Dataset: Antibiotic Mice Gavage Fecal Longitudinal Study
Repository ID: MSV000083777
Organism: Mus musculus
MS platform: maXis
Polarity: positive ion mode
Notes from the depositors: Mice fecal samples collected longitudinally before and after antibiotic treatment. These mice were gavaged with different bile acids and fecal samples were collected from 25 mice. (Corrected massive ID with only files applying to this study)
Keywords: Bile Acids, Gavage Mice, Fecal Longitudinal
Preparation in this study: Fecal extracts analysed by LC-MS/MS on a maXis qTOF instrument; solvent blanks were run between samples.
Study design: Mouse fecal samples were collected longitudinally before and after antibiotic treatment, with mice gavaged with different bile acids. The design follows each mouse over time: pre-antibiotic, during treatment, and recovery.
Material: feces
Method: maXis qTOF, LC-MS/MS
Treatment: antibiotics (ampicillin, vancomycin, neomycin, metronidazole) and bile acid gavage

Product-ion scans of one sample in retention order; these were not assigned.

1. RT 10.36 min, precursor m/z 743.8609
737.490		22
621.418		31
563.380		26
505.334		26
447.294		31
331.223		21
313.188		17
306.279		21
291.219		19
264.186		16
233.174		100
215.146		25
176.135		25
175.133		79
173.117		17
159.137		32
157.121		33
157.104		16
117.091		84
115.076		33
108.087		20
99.080		19

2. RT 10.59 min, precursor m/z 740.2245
738.500		18
737.499		21
679.458		32
622.422		14
621.420		25
563.375		35
505.336		26
447.294		24
389.248		21
349.256		15
306.286		15
302.205		20
291.212		18
244.166		15
233.176		100
215.144		19
192.163		14
186.122		18
175.131		70
157.121		27
117.088		41
115.074		18

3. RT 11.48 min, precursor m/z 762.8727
737.501		74
621.435		53
583.393		57
563.380		57
554.373		58
496.830		64
496.329		89
467.321		55
447.293		95
438.791		84
409.266		60
389.250		75
331.218		55
273.185		90
244.164		94
233.177		93
215.145		68
186.125		100
175.136		53
157.121		52
157.106		78
117.089		64

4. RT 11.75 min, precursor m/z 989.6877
863.456		4
795.574		4
621.448		7
437.217		6
389.240		5
374.748		5
332.324		5
330.198		4
328.379		6
327.383		30
326.377		100
326.337		10
256.813		5
233.172		6
175.134		5
159.130		5
87.034		4

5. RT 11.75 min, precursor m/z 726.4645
687.440		10
686.440		41
685.437		100

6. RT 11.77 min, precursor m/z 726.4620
687.440		14
686.436		56
685.430		100

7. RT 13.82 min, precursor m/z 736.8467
645.018		14
644.005		42
643.955		14
613.359		6
595.905		6
588.798		6
386.205		6
323.103		5
321.135		6
292.951		6
274.130		6
266.898		5
248.101		5
202.123		13
201.121		38
174.129		12
173.128		100
170.065		5
160.095		8
159.092		24
130.066		10
128.107		6
